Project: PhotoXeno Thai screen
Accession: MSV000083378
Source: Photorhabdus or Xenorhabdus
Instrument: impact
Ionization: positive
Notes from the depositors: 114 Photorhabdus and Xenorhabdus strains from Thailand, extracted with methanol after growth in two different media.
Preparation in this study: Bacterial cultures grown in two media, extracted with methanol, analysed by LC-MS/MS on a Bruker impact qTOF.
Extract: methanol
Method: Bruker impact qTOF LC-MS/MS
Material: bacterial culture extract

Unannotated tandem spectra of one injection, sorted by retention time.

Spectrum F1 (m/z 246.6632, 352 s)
strong	98.060; 103.054; 105.070; 120.080; 154.073
weak	95.048; 105.033; 110.043; 110.070; 118.064; 121.027; 121.085; 122.093; 123.036; 129.035; 130.061; 131.000; 131.051; 135.044; 138.091; 143.068; 146.061; 146.995; 153.064; 163.123; 172.114; 175.087; 183.115; 187.083; 200.092; 201.095; 203.034; 204.094; 228.141; 229.076; 245.127

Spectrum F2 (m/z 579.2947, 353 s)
strong	229.154; 326.207
weak	116.070; 120.080; 141.102; 167.082; 169.097; 183.149; 205.098; 212.101; 226.156; 230.115; 230.158; 244.130; 254.148; 263.104; 263.138; 288.120; 302.149; 309.146; 327.211; 343.197; 348.188; 440.249; 465.216; 513.747; 570.784; 571.282; 571.785; 577.296; 579.297

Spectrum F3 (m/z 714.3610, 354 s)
strong	244.129
weak	116.070; 147.076; 227.102; 229.154; 245.133; 326.207; 360.193; 656.324; 714.367

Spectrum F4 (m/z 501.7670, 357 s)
strong	116.070
weak	117.074; 130.049; 134.071; 147.076; 213.124; 229.155; 247.156; 275.151; 339.168; 387.694; 457.175; 458.177; 469.175; 485.289; 487.185; 488.185; 501.766

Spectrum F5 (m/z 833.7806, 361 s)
strong	116.069; 120.080; 129.100; 136.075; 141.101; 150.057; 155.080; 169.135; 183.150; 199.106; 211.142; 212.103; 213.087; 213.160; 215.139; 217.133; 226.116; 229.154; 230.111; 244.129; 245.130; 261.159; 263.140; 326.208; 341.182; 344.181; 345.184; 351.680; 360.194; 427.257; 440.250; 659.338; 660.353
weak	147.075; 184.077; 415.221

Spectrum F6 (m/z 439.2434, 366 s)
strong	116.069; 229.155
weak	120.080; 130.049; 132.099; 134.070; 136.076; 183.150; 184.064; 211.144; 212.147; 213.133; 213.160; 227.101; 230.113; 230.158; 233.138; 244.127; 247.157; 263.140; 265.154; 275.150; 324.227; 326.208; 326.245; 327.214; 328.115; 360.192; 374.215; 382.174; 388.719; 389.223; 408.187; 408.214; 409.189; 439.245

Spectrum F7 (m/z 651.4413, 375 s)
strong	116.069; 183.150; 211.144; 229.155; 326.208
weak	110.069; 120.078; 130.050; 136.076; 184.153; 185.165; 197.129; 211.179; 212.101; 212.148; 213.159; 217.133; 230.113; 232.092; 244.130; 245.127; 263.135; 291.134; 324.156; 324.230; 326.244; 327.213; 360.188; 361.191; 388.188; 423.299; 427.258; 439.197; 439.291; 441.299; 649.427

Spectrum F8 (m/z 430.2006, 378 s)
strong	158.084; 171.092; 174.058; 227.154; 229.154; 298.176; 316.167
weak	104.051; 116.069; 120.080; 126.054; 130.064; 132.079; 138.127; 144.080; 149.024; 157.075; 159.089; 175.061; 183.149; 184.110; 188.143; 202.054; 228.157; 230.157; 254.093; 271.108; 284.176; 285.196; 299.106; 299.178; 312.171; 331.202; 382.198; 406.269; 428.252

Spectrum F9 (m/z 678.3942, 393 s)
strong	116.070; 183.149; 185.107; 211.145; 212.118; 215.140; 229.154; 240.112; 325.202; 326.210; 353.196; 354.198; 360.191; 409.245; 678.394
weak	120.079; 155.089; 184.153; 213.122; 217.117; 217.136; 223.090; 244.132; 245.128; 255.134; 263.140; 266.151; 289.190; 310.172; 318.187; 327.211; 441.235; 441.300; 469.228; 535.343; 563.336

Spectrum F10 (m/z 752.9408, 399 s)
strong	360.191; 361.195
weak	126.053; 263.139; 459.258

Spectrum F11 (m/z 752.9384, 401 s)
strong	360.192; 361.195
weak	263.139; 362.198; 459.262

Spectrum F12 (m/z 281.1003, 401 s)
strong	129.100; 191.085; 192.092; 202.079; 203.085; 204.090; 220.088; 221.091
weak	105.069; 106.071; 115.053; 120.042; 123.094; 130.063; 144.045; 145.065; 173.069; 175.050; 178.079; 190.080; 193.099; 200.143; 201.046; 205.101; 206.102; 210.125; 218.081; 219.089; 220.134; 223.101; 231.084; 235.113; 236.083; 239.181; 257.197; 270.052

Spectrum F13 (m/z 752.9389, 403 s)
strong	360.191; 361.195
weak	263.139; 459.261

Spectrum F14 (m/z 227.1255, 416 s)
strong	116.048; 144.044
weak	97.968; 101.949; 103.051; 105.057; 114.045; 115.088; 117.934; 118.944; 119.047; 121.063; 123.074; 124.045; 125.070; 125.962; 128.935; 128.948; 136.017; 141.997; 145.928; 149.067; 152.062; 153.068; 165.057; 165.985; 168.079; 179.060; 181.065; 181.097; 182.077; 184.971; 192.092; 193.014; 206.980; 208.117

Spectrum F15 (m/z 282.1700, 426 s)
strong	191.086; 192.093; 203.085; 220.088
weak	107.085; 109.102; 114.088; 116.953; 120.081; 121.022; 121.099; 129.070; 129.100; 130.064; 131.001; 135.117; 138.091; 165.071; 178.079; 181.018; 190.078; 191.127; 193.099; 197.048; 202.079; 204.092; 205.099; 211.075; 219.082; 221.090; 229.086; 235.116; 239.078; 239.107; 253.100; 270.052

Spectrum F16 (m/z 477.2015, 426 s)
strong	302.118; 303.121; 329.129; 375.133; 376.137
weak	116.070; 197.127; 288.101; 289.107; 301.112; 312.103; 314.119; 316.097; 330.131; 340.098; 358.109; 377.140; 449.192; 463.206

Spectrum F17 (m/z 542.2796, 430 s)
strong	116.070; 136.075; 183.149; 229.155; 337.224
weak	102.055; 115.085; 117.072; 120.080; 132.101; 155.081; 187.109; 211.147; 213.087; 218.136; 245.128; 252.134; 263.135; 284.161; 312.157; 326.206; 338.226; 365.218; 381.202; 408.703; 430.222; 437.213; 437.714; 473.277; 475.221; 485.738; 486.243; 528.291; 528.788; 529.282; 542.283

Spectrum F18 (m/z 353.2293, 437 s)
strong	353.230
weak	107.085; 110.068; 114.089; 116.067; 120.078; 130.998; 135.113; 146.059; 153.101; 154.158; 156.047; 162.095; 173.040; 187.085; 201.122; 209.090; 215.076; 218.068; 219.091; 222.111; 223.113; 237.201; 239.158; 240.138; 243.044; 256.096; 273.079; 275.046; 278.080; 278.118; 294.945; 315.927; 320.178; 330.112; 334.126

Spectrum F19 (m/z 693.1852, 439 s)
strong	179.048; 220.096; 296.128; 308.092; 309.136; 310.142; 311.152; 326.205; 342.116; 343.118
weak	130.050; 145.060; 162.024; 177.032; 207.089; 210.013; 211.021; 211.141; 219.087; 221.100; 229.154; 231.042; 233.060; 245.058; 265.030; 283.118; 290.117; 303.206; 308.127; 309.093; 312.152; 324.104; 325.109; 339.054; 340.063; 341.195

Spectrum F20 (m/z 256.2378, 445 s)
strong	95.085; 96.079; 101.021; 103.079; 105.068; 112.035; 130.065; 131.050; 140.035; 146.060; 160.061; 183.090; 186.185; 195.111; 206.909; 229.133; 239.104; 239.212
weak	103.052; 107.048; 121.050; 122.035; 131.072; 135.088; 139.075; 143.035; 145.045; 153.009; 166.053; 169.087; 184.122; 189.104; 207.107; 213.102; 219.024; 225.077

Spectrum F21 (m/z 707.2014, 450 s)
strong	324.160; 325.163; 356.131
weak	130.049; 211.021; 220.097; 233.104; 265.031; 283.121; 308.090; 326.167; 340.064; 357.135

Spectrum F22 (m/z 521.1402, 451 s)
strong	283.120; 324.159; 325.163
weak	131.048; 211.113; 220.097; 233.105; 239.107; 264.100; 267.102; 268.097; 281.105; 282.113; 284.123; 296.129; 306.151; 322.144; 354.116; 356.131; 357.135; 400.122

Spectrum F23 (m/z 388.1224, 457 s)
strong	147.026; 341.131; 385.121; 386.124
weak	110.060; 125.070; 128.064; 131.049; 131.084; 143.083; 148.028; 149.023; 164.051; 202.124; 205.062; 211.142; 220.044; 226.077; 228.049; 248.111; 250.085; 253.092; 254.062; 265.096; 290.119; 296.108; 297.111; 301.073; 307.121; 324.099; 325.097; 342.138; 361.143; 367.109; 368.096; 369.137

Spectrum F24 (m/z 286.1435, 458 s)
strong	97.061; 97.100; 101.016; 101.060; 105.070; 106.070; 109.107; 115.977; 117.069; 121.075; 122.093; 128.071; 129.105; 131.003; 131.047; 133.060; 138.053; 144.042; 149.005; 151.007; 152.063; 155.142; 173.041; 184.205; 195.985; 197.045; 198.089; 225.037; 239.109; 243.045; 244.056; 247.122; 267.014; 270.053
weak	97.083; 116.049

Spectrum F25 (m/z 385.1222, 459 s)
strong	147.026; 243.196; 341.132; 385.120
weak	95.084; 100.075; 103.053; 121.083; 130.082; 131.048; 147.062; 149.989; 150.078; 188.069; 208.115; 211.072; 217.134; 221.047; 228.045; 239.102; 248.088; 250.086; 255.064; 268.079; 291.129; 296.119; 297.113; 313.119; 320.168; 326.088; 341.164; 342.136; 344.099; 368.091; 369.097; 370.132

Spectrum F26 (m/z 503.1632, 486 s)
strong	254.131; 376.100; 377.101
weak	131.049; 227.041; 239.107; 243.050; 250.040; 255.137; 281.050; 287.052; 295.058; 296.068; 302.074; 308.075; 309.069; 310.054; 316.084; 317.088; 330.094; 331.075; 332.073; 339.088; 340.089; 345.085; 347.068; 353.095; 354.100; 355.076; 362.099; 367.092; 503.167

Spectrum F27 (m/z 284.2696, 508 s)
strong	191.085; 192.094; 212.047; 214.215; 220.088; 240.042; 270.052
weak	105.032; 105.069; 115.052; 128.063; 131.000; 142.039; 145.065; 149.011; 151.005; 155.047; 168.057; 178.076; 184.053; 185.055; 190.078; 193.097; 202.079; 203.084; 204.094; 213.056; 221.090; 227.034; 241.049; 242.054; 244.037; 267.242; 269.046; 271.053; 284.270

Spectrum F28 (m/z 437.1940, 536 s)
strong	391.184; 437.194
weak	120.965; 123.115; 131.047; 137.131; 144.043; 172.121; 179.180; 193.046; 195.003; 211.145; 213.088; 213.952; 267.081; 271.226; 272.117; 272.229; 283.073; 293.208; 303.119; 304.125; 311.218; 319.105; 319.147; 333.088; 339.419; 348.111; 367.155; 373.175; 374.171; 374.224; 392.188; 431.158; 434.149; 434.226

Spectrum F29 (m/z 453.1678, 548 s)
strong	116.067; 123.116; 131.001; 131.048; 420.669; 453.164
weak	129.079; 136.061; 153.090; 154.986; 217.131; 235.120; 242.986; 243.047; 245.092; 249.981; 253.099; 255.216; 265.103; 282.242; 284.995; 296.067; 297.244; 306.733; 310.242; 311.153; 315.126; 324.067; 334.233; 336.108; 350.075; 367.146; 368.116; 375.102; 383.077; 428.027

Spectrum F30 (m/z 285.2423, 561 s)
strong	96.077; 105.033; 105.070; 109.100; 112.083; 113.001; 115.053; 117.068; 124.999; 131.002; 132.978; 136.930; 138.019; 155.035; 172.047; 180.080; 188.050; 190.072; 192.092; 193.098; 198.091; 203.087; 204.090; 205.018; 206.098; 220.089; 221.091; 243.045
weak	95.083; 97.100; 103.051; 103.076; 114.956; 183.942; 192.112; 234.954

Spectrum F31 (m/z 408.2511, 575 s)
strong	377.091; 391.105; 392.116
weak	101.060; 119.086; 131.001; 133.067; 141.096; 142.073; 147.009; 155.018; 170.995; 175.066; 199.018; 202.105; 205.052; 211.144; 211.209; 215.139; 232.959; 238.201; 264.848; 279.044; 290.071; 294.164; 315.077; 323.162; 345.140; 349.102; 366.097; 378.095; 385.670; 386.295; 405.125; 405.199; 406.130

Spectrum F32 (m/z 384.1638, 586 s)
strong	213.037; 227.089; 241.032; 255.085; 283.079; 324.105; 325.110; 366.153
weak	121.009; 179.086; 185.043; 187.059; 197.059; 199.057; 203.085; 212.068; 214.040; 215.033; 228.092; 240.061; 241.061; 242.036; 255.047; 256.053; 256.088; 257.082; 265.066; 268.042; 282.092; 284.083; 285.080; 295.064; 322.178; 323.098; 326.107; 381.355

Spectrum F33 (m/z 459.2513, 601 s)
strong	299.257; 419.217
weak	120.965; 164.008; 195.002; 300.263; 339.249; 401.206; 420.220; 435.180

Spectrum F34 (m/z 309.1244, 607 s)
strong	251.082; 266.105; 281.129; 309.125
weak	128.048; 136.929; 138.963; 142.937; 175.060; 188.090; 207.109; 236.038; 245.158; 247.156; 252.089; 252.182; 255.163; 258.147; 261.077; 265.100; 266.163; 267.111; 275.185; 279.112; 282.132; 283.132; 287.697; 287.897; 293.181; 297.689; 298.194; 303.180; 305.298; 307.210

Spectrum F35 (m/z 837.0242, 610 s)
strong	213.157; 217.155; 338.210; 356.219; 357.222; 455.286; 456.289; 618.349
weak	185.163; 187.144; 201.123; 215.139; 243.135; 244.137; 310.217; 314.205; 328.222; 330.241; 331.241; 356.262; 376.229; 413.275; 427.294; 431.287; 455.353; 457.292; 496.307; 530.358; 599.852; 619.348; 643.436; 726.471; 731.428; 732.442; 830.497; 831.501

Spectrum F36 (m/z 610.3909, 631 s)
strong	311.258; 608.375; 610.393
weak	98.984; 105.032; 136.932; 142.023; 154.089; 164.929; 169.965; 175.035; 192.955; 198.972; 215.022; 243.114; 269.984; 274.985; 277.233; 306.094; 325.276; 356.189; 362.171; 365.136; 367.143; 435.211; 436.427; 443.084; 443.168; 466.226; 484.697; 496.317; 521.227; 526.230; 527.231; 549.208; 573.159

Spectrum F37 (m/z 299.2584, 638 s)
strong	95.083; 105.068; 109.100; 123.118; 136.931; 180.079; 183.921; 196.015; 196.074; 220.084; 299.262
weak	98.974; 117.064; 119.061; 119.952; 121.097; 135.076; 141.068; 149.020; 163.059; 167.076; 169.917; 172.950; 178.921; 184.033; 212.239; 217.954; 223.112; 228.942; 229.026; 231.031; 240.163; 268.040; 274.075; 288.124; 296.239

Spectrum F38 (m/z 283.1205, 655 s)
strong	180.081
weak	109.100; 115.054; 118.918; 118.997; 121.013; 122.991; 131.002; 136.930; 137.008; 154.941; 181.088; 191.085; 192.094; 203.085; 220.090

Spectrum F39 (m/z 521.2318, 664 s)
strong	388.130; 430.177; 431.181
weak	105.032; 176.991; 195.003; 211.112; 239.107; 241.122; 267.102; 325.273; 346.084; 373.108; 387.123; 387.158; 389.134; 415.154; 416.158; 432.184; 437.138; 479.184; 519.270; 521.232

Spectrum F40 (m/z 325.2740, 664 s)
strong	186.222
weak	184.206; 187.226
